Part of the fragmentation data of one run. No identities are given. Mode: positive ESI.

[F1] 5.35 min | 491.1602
peak_mz height
105.033 11
149.059 16
150.066 3
160.989 5
267.054 5
273.074 3
334.097 100
335.098 10
336.094 4
371.080 7
372.083 3
389.088 6
475.108 16
476.109 4

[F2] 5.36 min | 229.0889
peak_mz height
105.032 27
108.021 10
109.096 5
123.049 4
150.143 6
151.039 40
170.112 5
186.959 9
192.108 6
193.129 5
210.160 4
215.027 6
223.051 5
229.086 100

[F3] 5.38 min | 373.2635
peak_mz height
105.034 26
137.093 2
143.071 3
143.100 2
149.060 100
150.064 11
239.167 2
254.247 3
268.266 6
283.296 3
295.104 3
315.119 4
339.248 3
371.320 6

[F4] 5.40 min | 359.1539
peak_mz height
105.034 24
106.034 5
107.085 6
109.065 6
125.090 5
149.060 100
150.064 14
151.075 5
155.105 7
191.109 5
201.145 6
211.167 5
211.205 5
275.215 5

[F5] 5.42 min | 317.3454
peak_mz height
105.034 18
106.036 7
140.081 4
149.060 100
149.136 4
150.063 16
151.066 6
161.096 4
197.097 4
211.144 4
221.166 3
254.242 4
279.230 6
299.200 6

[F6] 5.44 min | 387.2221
peak_mz height
107.047 10
135.079 9
145.066 9
147.080 22
173.097 25
191.106 100
192.109 11
227.130 9
237.148 42
245.139 12
305.106 10
341.134 27
343.162 10
359.141 13

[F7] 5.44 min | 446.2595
peak_mz height
93.073 9
107.051 19
113.964 15
121.098 9
135.080 18
191.106 100
234.157 9
235.089 11
237.148 83
321.066 9
380.104 11
398.133 12
400.131 15
428.316 12

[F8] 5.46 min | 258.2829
peak_mz height
103.077 5
112.086 7
122.104 8
127.082 7
135.114 7
153.086 8
163.075 9
163.147 7
189.119 7
205.161 17
239.146 7
240.231 11
256.230 7
258.279 100

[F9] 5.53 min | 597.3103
peak_mz height
133.102 3
263.243 4
311.126 13
312.127 3
313.133 4
329.206 4
330.188 3
337.273 100
338.277 33
339.279 4
352.209 3
425.287 3
579.280 3
595.343 3

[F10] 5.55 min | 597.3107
peak_mz height
98.986 3
110.103 3
123.084 3
125.096 4
149.098 4
262.045 4
263.928 4
283.148 5
311.125 14
337.274 100
338.277 26
339.277 7
543.370 4
595.342 4

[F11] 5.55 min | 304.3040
peak_mz height
108.058 64
190.135 74
193.124 52
212.236 87
213.238 87
229.195 74
251.164 100
271.095 77
289.190 94

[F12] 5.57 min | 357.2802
peak_mz height
101.072 12
102.053 10
123.118 11
129.066 68
130.050 100
147.076 59
163.074 27
211.206 20
228.232 38
245.227 14
263.237 17
338.270 13
339.263 12
341.130 9

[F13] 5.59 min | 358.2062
peak_mz height
105.032 11
107.046 12
129.065 24
130.051 47
135.082 12
147.076 25
161.096 18
163.074 27
191.107 100
192.110 18
211.206 18
228.231 20
339.262 8
358.202 8

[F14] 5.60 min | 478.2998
peak_mz height
122.073 6
123.114 9
155.010 8
167.099 6
261.116 6
263.236 7
306.278 100
307.288 13
337.276 54
338.275 9
417.234 13
435.253 6
451.474 6
460.281 23

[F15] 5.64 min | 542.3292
peak_mz height
104.105 100
118.919 39
157.121 61
175.130 54
215.164 36
386.808 38
387.254 51
393.216 38
483.246 47
484.246 49
507.507 46
539.320 84
539.807 55
540.401 47

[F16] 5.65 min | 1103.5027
peak_mz height
104.104 36
146.981 36
181.105 40
184.075 100
193.085 40
470.274 42
473.206 40
542.331 38
777.451 40
822.483 40
943.955 40
1099.460 42
1099.531 51
1100.533 40

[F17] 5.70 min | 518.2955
peak_mz height
107.087 5
125.000 5
144.089 5
166.063 5
193.184 5
231.119 5
311.154 6
335.259 100
336.265 23
337.266 11
349.167 6
380.124 6
481.324 5
502.341 5

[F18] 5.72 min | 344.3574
peak_mz height
105.033 75
106.038 33
111.115 33
113.094 37
135.082 42
155.152 41
163.076 100
164.078 42
177.090 33
199.140 37
241.238 42
262.261 37
263.147 39
307.179 36

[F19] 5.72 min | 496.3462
peak_mz height
128.992 7
136.084 7
139.116 7
155.085 7
184.072 100
185.077 16
193.129 8
203.150 7
208.145 7
250.194 7
317.226 7
330.210 8
478.329 8
494.288 7

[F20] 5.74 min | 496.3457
peak_mz height
98.984 7
109.067 9
125.000 14
165.098 8
184.073 100
186.080 8
207.139 9
310.141 7
313.290 8
327.204 9
335.199 8
367.173 8
453.140 8
496.339 70

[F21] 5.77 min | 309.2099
peak_mz height
107.088 16
109.027 12
145.102 10
153.091 26
165.089 18
171.103 15
177.134 11
193.126 15
245.191 19
263.204 14
290.790 10
291.195 100
292.199 28
293.215 15

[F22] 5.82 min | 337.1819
peak_mz height
128.029 62
202.168 49
221.155 49
232.936 72
258.057 49
259.074 56
279.091 51
279.151 49
303.233 69
319.074 36
335.226 100

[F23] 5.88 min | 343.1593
peak_mz height
105.034 30
117.069 3
121.107 2
122.054 2
138.090 2
152.067 3
163.076 100
164.079 11
165.078 2
230.180 2
263.138 2
314.181 2
341.239 3
341.353 4

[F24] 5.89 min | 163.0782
peak_mz height
91.057 3
105.034 100
106.034 6
118.072 4
155.985 5
163.075 64

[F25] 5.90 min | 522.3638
peak_mz height
98.986 6
121.068 7
122.069 8
125.001 15
150.068 7
166.063 6
184.074 100
185.074 14
238.157 8
274.023 6
301.260 6
509.882 6
519.312 8
522.357 40

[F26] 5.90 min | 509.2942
peak_mz height
110.068 8
119.086 7
133.100 12
179.109 8
195.174 7
197.017 7
201.132 7
221.149 9
223.146 8
307.228 7
311.270 8
337.275 100
338.275 17
507.316 9

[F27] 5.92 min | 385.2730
peak_mz height
97.098 4
115.086 5
119.087 5
138.088 21
188.101 6
196.095 59
199.014 4
205.076 4
219.052 5
229.222 7
299.145 5
325.286 6
337.223 4
385.268 100

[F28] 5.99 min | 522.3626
peak_mz height
98.977 9
104.105 14
154.998 9
177.125 11
184.073 14
206.130 10
211.136 8
264.164 10
276.814 9
323.224 11
339.297 10
480.260 9
519.835 9
522.355 100

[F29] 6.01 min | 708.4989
peak_mz height
133.088 2
177.109 1
233.193 1
277.217 2
365.136 100
365.234 1
366.141 27
367.144 3
579.347 1
691.460 3
692.439 1
693.467 2
708.490 21

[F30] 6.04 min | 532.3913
peak_mz height
105.033 15
121.063 11
133.085 10
197.021 12
215.027 12
277.215 13
321.239 14
362.127 59
403.231 35
515.358 76
516.360 20
529.355 13
530.347 9
532.386 100

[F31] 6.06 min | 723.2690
peak_mz height
124.092 5
163.073 4
177.122 4
193.101 4
243.156 5
278.086 5
381.110 100
381.231 5
381.858 4
382.114 18
383.107 13
384.120 6
720.465 5
721.464 7

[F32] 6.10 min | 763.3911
peak_mz height
146.983 7
221.055 5
283.188 2
321.141 4
365.136 15
366.139 7
400.246 2
417.074 2
421.233 100
422.167 2
422.236 24
423.233 4
435.096 2
761.501 2

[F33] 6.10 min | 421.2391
peak_mz height
133.086 50
146.982 50
147.087 61
174.993 53
191.106 53
229.201 50
245.250 53
267.074 53
289.110 55
321.143 100
365.134 37
405.323 87
419.132 53

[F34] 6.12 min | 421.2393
peak_mz height
131.114 34
135.049 45
146.983 39
155.043 36
189.163 34
194.042 31
203.045 63
209.190 30
223.137 34
239.154 44
239.195 30
321.142 100
385.308 34
407.296 31

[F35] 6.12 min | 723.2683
peak_mz height
105.066 6
293.692 6
297.030 7
307.175 7
365.141 8
366.148 6
381.111 100
382.115 48
383.110 27
398.235 6
401.256 6
611.338 6
721.305 6
721.464 7

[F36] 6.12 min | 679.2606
peak_mz height
261.296 9
296.934 9
337.100 35
337.202 11
338.111 15
339.113 10
343.152 10
365.135 100
366.138 38
368.151 9
371.218 9
377.234 10
474.214 9
677.344 12

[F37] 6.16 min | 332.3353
peak_mz height
105.035 5
106.046 5
149.060 47
150.064 6
165.126 5
167.053 5
179.191 5
189.135 5
267.158 5
297.239 5
300.146 5
312.323 10
322.684 6
332.331 100

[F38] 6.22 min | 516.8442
peak_mz height
227.201 100
228.204 15
229.164 6
337.274 12
485.322 6
505.844 14
506.347 15
506.844 10
508.323 13
508.829 14
513.422 8
514.360 28
514.422 9
514.860 13

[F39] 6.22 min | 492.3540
peak_mz height
97.106 6
102.065 6
223.170 6
227.201 100
228.206 15
296.205 6
301.144 7
483.830 15
484.329 9
484.830 18
486.314 28
486.814 14
489.335 8
492.347 36

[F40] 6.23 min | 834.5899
peak_mz height
117.074 6
131.071 5
227.202 100
228.203 12
353.220 5
359.279 8
384.189 6
403.297 8
449.195 5
488.231 6
817.557 16
818.561 9
819.567 9
834.577 100

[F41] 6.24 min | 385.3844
peak_mz height
113.096 5
168.931 5
184.181 4
212.046 5
217.149 4
254.090 6
270.215 5
317.225 4
318.998 4
324.327 100
325.327 27
331.142 4
332.214 4
383.269 5

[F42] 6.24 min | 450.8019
peak_mz height
227.199 100
228.204 12
247.094 11
283.177 19
340.212 11
353.347 11
362.222 13
439.802 12
442.283 43
442.788 15
443.280 15
448.315 12
449.281 12
450.800 39

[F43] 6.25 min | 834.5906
peak_mz height
133.086 6
221.140 4
227.200 96
227.251 4
228.202 15
349.204 4
367.226 4
489.233 4
653.327 4
670.061 4
817.554 8
819.546 7
820.630 5
834.582 100

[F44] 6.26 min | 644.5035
peak_mz height
221.131 15
227.201 14
228.201 11
271.236 9
364.709 9
365.138 57
366.136 28
458.318 9
502.327 10
528.006 9
565.252 10
627.477 14
628.469 23
644.495 100

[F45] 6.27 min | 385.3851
peak_mz height
95.087 2
109.106 3
129.105 3
188.133 3
229.065 3
305.283 2
324.326 100
324.999 2
325.329 15
326.328 5
342.137 3
342.335 2
351.202 2
383.205 17

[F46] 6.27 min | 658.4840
peak_mz height
109.100 5
157.122 8
177.115 7
227.201 100
228.205 12
229.216 8
261.190 6
315.250 8
540.806 5
639.453 11
641.442 34
642.447 20
643.439 7
656.496 15

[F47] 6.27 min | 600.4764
peak_mz height
227.202 31
228.208 18
265.160 16
301.151 12
302.144 14
314.198 10
319.229 10
415.253 17
539.410 13
583.441 22
584.437 10
585.445 11
598.436 13
600.468 100

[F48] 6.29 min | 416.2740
peak_mz height
134.092 2
151.095 26
152.102 3
169.192 4
177.095 2
183.001 2
237.216 2
257.248 5
319.284 100
320.289 19
321.294 2
336.308 3
356.066 2
387.180 3

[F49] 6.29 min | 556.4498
peak_mz height
173.153 12
176.149 10
191.076 10
211.211 14
227.203 19
257.240 11
258.252 14
347.119 12
371.223 12
395.126 10
451.364 13
539.414 100
540.419 28
556.443 96

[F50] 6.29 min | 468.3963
peak_mz height
133.084 12
177.111 12
221.138 12
257.246 12
283.176 51
301.278 13
385.293 19
387.311 9
390.210 18
422.238 9
437.200 12
451.363 100
452.363 54
453.375 10

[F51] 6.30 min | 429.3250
peak_mz height
97.993 57
159.117 100
165.162 54
201.075 59
203.184 54
211.928 51
331.276 54
345.177 51
426.372 54
427.303 49
427.377 49

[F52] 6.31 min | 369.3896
peak_mz height
95.013 2
107.079 2
141.093 2
241.167 3
268.266 3
269.199 2
324.325 12
325.323 3
326.341 3
327.200 3
345.208 7
351.143 4
360.419 2
369.384 100

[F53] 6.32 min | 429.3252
peak_mz height
113.963 6
119.046 6
193.187 7
198.090 5
203.087 6
211.925 5
249.264 5
288.982 5
324.326 100
325.327 32
385.140 5
409.059 8
427.292 6
427.385 17

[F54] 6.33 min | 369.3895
peak_mz height
95.087 2
141.975 2
170.029 2
179.112 2
225.176 3
268.258 3
294.316 3
324.326 17
325.332 10
326.336 2
335.261 2
345.210 2
351.153 3
369.384 100

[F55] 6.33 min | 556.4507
peak_mz height
131.089 14
133.087 30
141.114 12
173.151 25
175.131 15
213.224 16
221.132 15
249.167 12
253.162 12
257.245 14
353.213 15
371.226 17
539.419 100
540.414 59

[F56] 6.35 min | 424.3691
peak_mz height
104.068 3
113.134 3
129.050 3
130.932 3
133.085 5
168.108 3
209.967 3
239.148 13
257.248 3
324.326 100
325.331 5
339.158 5
407.336 20
408.340 5

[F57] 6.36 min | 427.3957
peak_mz height
107.089 4
144.072 3
187.003 3
249.214 3
290.207 3
324.014 3
324.326 100
325.329 40
326.331 6
406.714 3
407.339 3
408.341 6
409.333 6
424.666 3

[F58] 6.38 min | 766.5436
peak_mz height
121.065 50
139.078 50
162.138 44
240.112 65
247.207 56
326.036 44
366.214 50
387.094 46
600.255 46
609.427 46
645.333 46
659.021 46
678.320 44
749.492 100

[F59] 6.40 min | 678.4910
peak_mz height
121.107 40
147.123 29
177.114 39
247.207 39
247.885 35
343.178 31
365.142 93
369.171 56
535.318 39
597.328 40
631.933 35
639.447 31
661.441 100
662.439 55

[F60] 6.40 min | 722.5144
peak_mz height
117.066 49
122.071 63
133.091 51
160.124 45
191.150 45
256.154 43
379.165 47
394.328 49
540.265 49
562.315 71
566.846 51
676.390 45
705.489 100
706.475 90

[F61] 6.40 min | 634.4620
peak_mz height
99.053 16
121.063 16
133.086 25
160.121 17
205.164 17
208.148 19
219.122 16
221.132 22
309.189 16
339.154 21
492.289 21
534.324 16
617.423 100
618.432 52

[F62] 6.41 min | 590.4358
peak_mz height
107.048 6
131.070 6
133.085 12
177.113 13
221.140 8
253.216 7
281.244 6
292.236 7
359.201 11
447.261 6
555.392 8
573.401 52
574.403 12
590.428 100

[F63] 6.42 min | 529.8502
peak_mz height
191.177 21
221.143 13
241.219 16
252.170 14
253.217 48
317.711 14
518.862 37
519.356 37
521.329 31
521.834 17
522.345 18
527.366 100
527.868 44
529.846 87

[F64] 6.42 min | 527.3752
peak_mz height
111.119 24
147.121 17
149.137 19
241.219 26
253.217 86
270.235 17
402.252 31
445.284 18
518.853 60
519.353 61
521.330 22
523.850 29
524.347 33
525.239 100

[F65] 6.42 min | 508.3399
peak_mz height
135.115 8
241.212 7
253.216 37
254.221 8
425.360 7
429.319 100
430.322 41
496.838 11
499.318 20
499.819 15
505.350 11
505.852 16
506.361 10
508.332 59

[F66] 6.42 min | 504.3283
peak_mz height
109.098 18
133.088 29
241.216 36
253.216 65
407.337 42
424.363 100
425.365 38
485.344 50
496.840 32
497.341 30
499.816 18
501.827 34
502.330 23
502.374 74

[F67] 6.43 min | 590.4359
peak_mz height
131.068 8
133.087 11
147.080 9
177.114 9
211.131 10
237.231 9
247.207 10
291.238 17
317.246 10
353.219 10
447.259 10
573.398 57
574.401 14
590.427 100

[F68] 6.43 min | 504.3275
peak_mz height
133.087 19
241.217 17
253.216 31
392.739 11
407.338 45
408.343 11
424.365 100
425.367 26
426.370 10
485.348 16
486.352 11
497.350 15
501.828 20
502.372 70

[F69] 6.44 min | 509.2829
peak_mz height
133.083 7
188.098 7
221.137 7
253.215 7
254.217 5
276.166 5
407.332 6
408.340 7
421.220 6
429.318 100
430.319 30
431.321 8
495.382 6
507.329 36

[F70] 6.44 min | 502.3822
peak_mz height
133.086 12
177.114 13
241.216 20
242.213 7
253.212 8
291.232 17
359.206 30
360.209 8
407.334 100
408.341 23
424.364 22
485.350 55
486.348 20
487.356 13

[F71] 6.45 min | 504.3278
peak_mz height
133.085 9
177.114 9
239.146 8
241.214 8
257.248 9
317.239 8
359.207 22
407.338 100
408.340 19
424.363 28
425.367 9
485.346 70
486.351 26
502.369 16

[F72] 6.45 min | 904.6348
peak_mz height
95.089 6
111.082 15
197.131 6
253.219 26
254.217 8
336.956 8
341.258 7
350.911 7
459.288 7
532.251 10
767.333 7
887.594 10
888.604 9
904.622 100

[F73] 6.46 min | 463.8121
peak_mz height
107.091 52
209.188 32
210.120 38
243.156 30
253.215 100
254.137 30
281.257 34
380.205 32
445.229 38
453.316 65
453.828 40
455.292 51
456.292 37
461.827 37

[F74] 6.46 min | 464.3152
peak_mz height
107.965 22
127.037 24
133.083 40
166.088 27
177.112 23
188.109 52
191.178 35
221.152 23
253.214 100
276.146 26
283.183 23
351.201 24
354.705 35
451.363 56

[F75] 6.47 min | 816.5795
peak_mz height
109.099 5
121.101 5
133.086 5
135.116 3
185.154 5
221.141 3
253.217 31
281.244 4
385.295 4
429.320 5
595.323 4
799.539 19
814.989 5
816.567 100

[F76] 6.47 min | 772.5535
peak_mz height
113.096 11
121.100 20
124.118 11
141.133 13
209.184 15
237.218 11
253.217 100
282.252 11
385.288 12
441.279 11
474.330 11
755.445 18
755.517 53
756.515 18

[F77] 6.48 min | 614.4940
peak_mz height
124.992 26
213.093 27
221.144 29
309.262 31
415.244 46
469.329 27
473.350 43
581.307 27
595.447 37
597.456 100
598.461 57
611.364 27
612.468 40
612.882 28

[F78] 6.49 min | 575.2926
peak_mz height
131.084 2
142.937 3
237.070 2
239.083 2
243.119 2
265.104 4
275.189 2
363.250 2
455.335 4
494.309 2
495.321 4
496.421 3
497.425 2
575.284 100

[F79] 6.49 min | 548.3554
peak_mz height
133.086 6
135.084 6
221.131 6
232.123 6
241.216 6
283.175 5
301.272 5
451.363 100
452.365 24
453.372 8
468.389 100
469.389 29
473.338 13
529.371 6

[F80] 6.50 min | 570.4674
peak_mz height
142.938 28
163.027 24
233.063 36
261.173 30
271.160 24
287.191 44
301.175 23
313.209 23
331.213 34
371.225 25
375.248 25
489.317 84
553.430 100
554.434 30

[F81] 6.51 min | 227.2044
peak_mz height
95.086 26
97.064 24
107.087 16
109.101 29
111.117 50
121.103 32
125.096 35
135.117 62
139.112 29
149.134 17
153.128 29
191.179 100
192.184 17
209.189 72

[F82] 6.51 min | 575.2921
peak_mz height
107.009 1
142.937 5
221.074 1
239.086 2
309.139 2
407.279 2
427.302 2
455.335 7
471.325 3
472.332 2
494.311 3
495.329 4
496.417 3
575.284 100

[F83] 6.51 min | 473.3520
peak_mz height
111.113 10
128.079 5
132.044 5
133.087 9
166.088 5
186.129 5
199.124 5
232.135 5
250.100 5
301.221 5
413.158 5
461.839 6
464.304 6
473.345 100

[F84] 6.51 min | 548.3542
peak_mz height
133.086 18
257.244 13
280.110 21
283.156 11
324.183 20
403.232 12
451.363 100
452.368 29
468.388 100
469.393 36
470.384 11
473.340 23
506.303 13
546.401 13

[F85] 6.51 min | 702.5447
peak_mz height
101.061 4
104.059 5
133.087 10
142.098 5
163.104 4
227.140 5
241.213 5
283.155 6
338.121 6
685.510 20
686.508 10
689.780 5
691.425 4
702.536 100

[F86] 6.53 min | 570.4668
peak_mz height
133.085 18
142.945 13
177.111 13
233.067 10
265.161 9
272.268 10
287.190 11
309.184 8
315.281 9
371.226 11
450.274 8
553.429 100
554.435 23
568.426 12

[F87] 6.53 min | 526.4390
peak_mz height
127.149 9
133.085 19
177.111 11
221.146 15
222.145 9
271.268 13
280.111 9
327.202 32
328.202 12
341.176 11
471.339 13
509.404 100
510.403 65
524.293 11

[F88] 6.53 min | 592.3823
peak_mz height
163.073 8
201.050 6
253.210 6
257.243 5
294.766 7
301.275 12
451.363 8
495.388 42
496.399 13
512.416 100
513.420 49
514.416 18
517.374 24
590.430 6

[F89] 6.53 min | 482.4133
peak_mz height
133.085 17
152.108 9
158.926 8
177.112 29
241.218 14
248.875 8
249.188 8
254.219 8
283.175 44
327.120 10
425.313 8
463.368 10
465.377 100
466.381 23

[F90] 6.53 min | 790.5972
peak_mz height
105.068 6
161.119 5
211.104 6
263.153 6
269.251 5
281.127 6
281.250 7
315.290 10
340.201 6
375.212 6
447.128 6
774.564 8
775.579 5
790.587 100

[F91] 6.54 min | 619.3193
peak_mz height
133.087 20
151.039 21
239.088 51
287.154 21
309.128 19
451.307 19
499.359 100
500.364 37
515.357 24
516.366 21
539.350 25
539.412 20
599.452 18
616.494 32

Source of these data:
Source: Homo sapiens
Acquired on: maXis
Sample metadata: material: skin swab
Study: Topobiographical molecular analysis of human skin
